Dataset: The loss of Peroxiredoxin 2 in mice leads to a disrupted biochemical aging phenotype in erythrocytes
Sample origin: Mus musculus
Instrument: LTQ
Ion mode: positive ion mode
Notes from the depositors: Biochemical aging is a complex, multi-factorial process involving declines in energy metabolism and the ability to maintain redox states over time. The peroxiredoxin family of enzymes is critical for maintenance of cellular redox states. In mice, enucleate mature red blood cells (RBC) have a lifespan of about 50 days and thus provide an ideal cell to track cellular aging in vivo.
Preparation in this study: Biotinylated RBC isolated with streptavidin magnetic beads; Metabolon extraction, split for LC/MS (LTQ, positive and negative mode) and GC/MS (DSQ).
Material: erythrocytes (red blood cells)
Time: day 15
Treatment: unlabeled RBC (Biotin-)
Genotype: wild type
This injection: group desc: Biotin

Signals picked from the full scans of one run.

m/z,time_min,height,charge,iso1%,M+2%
333.1,4.00,1.2e4,-,-,-
398.2,4.00,9.6e3,-,-,-
368.3,4.00,6.7e3,-,-,-
411.1,4.01,3.3e4,-,-,-
533.1,4.01,1.2e4,-,-,-
263.1,4.01,1.0e4,-,-,-
524.9,4.01,9.6e3,1,44,-
533.6,4.01,1.5e4,1,23,-
540.2,4.01,1.4e4,-,-,-
542.8,4.01,6.2e3,-,-,-
475.7,4.02,1.9e4,-,-,-
296.2,4.02,1.3e4,-,-,-
381.2,4.03,6.4e3,-,-,-
384.3,4.03,9.5e3,-,-,-
496.1,4.04,6.4e3,-,-,-
555.4,4.05,2.1e4,1,18,-
562.1,4.06,1.9e4,-,-,-
336.2,4.06,8.2e3,-,-,-
650.3,4.06,8.0e3,1,48,-
360.2,4.06,6.8e3,-,-,-
254.1,4.07,2.1e4,-,-,-
113.2,4.07,6.6e3,-,-,-
411.4,4.08,3.5e4,1,32,-
329.4,4.08,2.9e4,-,-,-
268.1,4.08,2.1e4,-,-,-
410.1,4.08,1.7e4,-,-,-
478.3,4.08,1.7e4,-,-,-
156.2,4.08,1.1e4,-,-,-
577.4,4.08,2.2e4,-,-,-
584.3,4.09,2.2e4,-,-,-
141.2,4.09,1.8e4,-,-,-
585.0,4.10,1.2e4,-,-,-
575.9,4.10,6.5e3,-,-,-
483.9,4.10,6.0e3,-,-,-
356.1,4.10,4.0e4,1,26,-
332.2,4.10,1.8e4,-,-,-
155.1,4.11,2.9e4,-,-,-
131.2,4.11,1.4e4,-,-,-
355.3,4.11,1.1e4,-,-,-
261.2,4.11,1.0e4,-,-,-
441.3,4.11,7.9e3,-,-,-
805.3,4.11,6.4e3,-,-,-
599.4,4.12,1.5e4,-,-,-
600.2,4.12,1.0e4,-,-,-
456.1,4.12,7.3e3,-,-,-
606.4,4.13,1.7e4,-,-,-
374.2,4.13,9.4e3,-,-,-
287.1,4.13,1.7e4,-,-,-
358.2,4.13,6.5e3,-,-,-
270.0,4.14,2.5e4,-,-,-
292.1,4.14,1.0e4,-,-,-
318.1,4.14,9.3e3,-,-,-
621.3,4.14,8.8e3,1,42,-
609.4,4.14,7.0e3,-,-,-
592.5,4.14,6.5e3,-,-,-
502.1,4.14,6.2e3,-,-,-
453.9,4.15,1.5e4,-,-,-
369.3,4.15,1.2e4,-,-,-
422.2,4.15,6.6e3,-,-,-
628.5,4.16,1.2e4,1,19,-
291.1,4.16,7.9e3,-,-,-
342.2,4.16,6.7e3,-,-,-
446.0,4.16,6.3e3,-,-,-
411.4,4.16,3.9e4,-,-,-
368.3,4.16,9.0e3,-,-,-
277.1,4.16,8.6e3,-,-,-
361.2,4.17,9.1e3,-,-,-
404.5,4.17,8.7e3,-,-,-
362.2,4.17,7.0e3,-,-,-
334.2,4.17,6.5e3,-,-,-
347.2,4.17,6.3e3,-,-,-
218.1,4.18,4.5e4,-,-,-
255.1,4.18,3.3e4,-,-,-
406.2,4.18,1.2e4,-,-,-
154.2,4.18,9.2e3,-,-,-
810.1,4.18,7.7e3,-,-,-
194.2,4.18,5.6e4,-,-,-
253.2,4.18,3.1e4,-,-,-
226.1,4.18,2.0e4,-,-,-
405.2,4.18,9.2e3,-,-,-
650.5,4.18,8.4e3,-,-,-
610.1,4.18,7.2e3,-,-,-
315.2,4.19,2.5e4,-,-,-
410.4,4.19,2.0e4,-,-,-
439.1,4.19,7.9e3,-,-,-
339.2,4.19,7.5e3,-,-,-
390.2,4.20,4.2e4,-,-,-
389.4,4.20,2.6e4,-,-,-
242.2,4.20,2.2e4,-,-,-
327.2,4.20,1.3e4,-,-,-
610.9,4.20,6.4e3,-,-,-
392.1,4.20,1.9e4,-,-,-
590.4,4.20,9.9e3,-,-,-
376.2,4.20,8.8e3,-,-,-
671.2,4.21,4.7e4,-,-,-
373.2,4.21,1.8e4,-,-,-
589.3,4.21,1.3e4,-,-,-
520.3,4.21,1.1e4,-,-,-
374.1,4.21,1.0e4,-,-,-
673.1,4.21,8.8e3,-,-,-
475.7,4.21,8.6e3,-,-,-
806.9,4.21,6.6e3,-,-,-
534.5,4.21,6.4e3,-,-,-
490.6,4.21,6.1e3,-,-,-
593.0,4.22,3.5e4,-,-,-
672.5,4.22,3.3e4,1,15,-
670.1,4.22,1.9e4,-,-,-
375.2,4.22,1.0e4,-,-,-
679.6,4.22,9.9e3,-,-,-
648.2,4.22,7.7e3,-,-,-
428.2,4.22,7.5e3,-,-,-
366.3,4.22,6.7e3,-,-,-
647.5,4.22,6.6e3,-,-,-
641.5,4.22,6.2e3,-,-,-
437.2,4.22,6.2e3,-,-,-
393.2,4.22,1.6e4,-,-,-
650.2,4.22,1.6e4,1,41,-
425.3,4.22,1.2e4,-,-,-
686.1,4.22,7.9e3,-,-,-
811.8,4.22,6.5e3,-,-,-
415.3,4.23,6.1e3,-,-,-
412.5,4.24,1.3e4,-,-,-
461.3,4.24,6.9e3,-,-,-
454.9,4.24,8.5e3,-,-,-
398.1,4.24,6.5e3,-,-,-
687.1,4.24,6.0e3,-,-,-
382.5,4.26,7.9e3,-,-,-
688.3,4.27,1.2e4,-,-,-
709.7,4.27,8.5e3,1,30,-
264.1,4.27,1.6e4,-,-,-
946.3,4.27,1.2e4,-,-,-
521.0,4.27,7.6e3,-,-,-
390.2,4.28,3.9e4,-,-,-
157.2,4.29,3.9e4,-,-,-
372.1,4.29,2.8e4,-,-,-
389.4,4.29,1.9e4,-,-,-
373.2,4.29,1.7e4,-,-,-
355.1,4.29,1.4e4,-,-,-
664.3,4.29,8.8e3,-,-,-
408.5,4.29,1.6e4,-,-,-
810.5,4.29,1.5e4,-,-,-
371.2,4.29,9.8e3,-,-,-
374.2,4.29,8.4e3,-,-,-
493.7,4.29,8.2e3,-,-,-
456.2,4.29,6.2e3,-,-,-
302.2,4.30,5.2e4,1,30,-
411.1,4.30,4.7e4,-,-,-
375.3,4.30,8.3e3,-,-,-
416.2,4.31,1.3e4,-,-,-
678.2,4.31,8.5e3,-,-,-
508.3,4.32,6.4e3,-,-,-
295.1,4.32,1.4e4,-,-,-
422.2,4.32,1.1e4,-,-,-
293.2,4.32,1.1e4,-,-,-
291.1,4.32,9.7e3,-,-,-
415.2,4.33,1.1e4,-,-,-
449.2,4.33,7.3e3,-,-,-
518.4,4.33,7.1e3,-,-,-
427.2,4.34,1.4e4,-,-,-
523.1,4.34,9.4e3,-,-,-
450.2,4.34,7.2e3,-,-,-
527.5,4.34,6.7e3,-,-,-
524.0,4.34,6.3e3,-,-,-
314.3,4.34,5.5e4,-,-,-
117.2,4.34,1.5e4,-,-,-
946.0,4.34,7.0e3,-,-,-
364.1,4.34,6.8e3,-,-,-
362.0,4.36,1.0e4,-,-,-
542.4,4.36,8.2e3,-,-,-
536.2,4.36,6.8e3,-,-,-
357.2,4.36,6.8e3,-,-,-
448.2,4.37,1.9e4,-,-,-
530.1,4.37,8.9e3,-,-,-
535.2,4.37,6.9e3,-,-,-
552.6,4.38,9.8e3,-,-,-
557.0,4.38,9.7e3,1,27,-
248.1,4.39,1.7e4,-,-,-
453.3,4.39,8.0e3,-,-,-
411.6,4.39,4.4e4,-,-,-
664.2,4.39,1.4e4,1,42,13
568.1,4.39,7.5e3,1,50,-
404.3,4.39,6.7e3,-,-,-
415.9,4.40,1.2e4,-,-,-
618.2,4.41,1.8e4,1,41,-
476.4,4.41,8.5e3,-,-,-
365.1,4.41,8.2e3,-,-,-
382.1,4.42,4.1e4,-,-,-
338.1,4.42,3.2e4,-,-,-
281.1,4.42,3.0e4,-,-,-
387.3,4.42,2.9e4,-,-,-
581.7,4.42,1.0e4,-,-,-
381.3,4.42,7.4e3,-,-,-
596.4,4.43,1.9e4,-,-,-
425.4,4.43,9.7e3,-,-,-
319.6,4.43,6.1e3,-,-,-
411.0,4.44,2.8e4,-,-,-
484.1,4.44,1.0e4,1,36,-
601.2,4.44,8.3e3,-,-,-
483.2,4.44,6.6e3,-,-,-
811.0,4.44,2.0e4,-,-,-
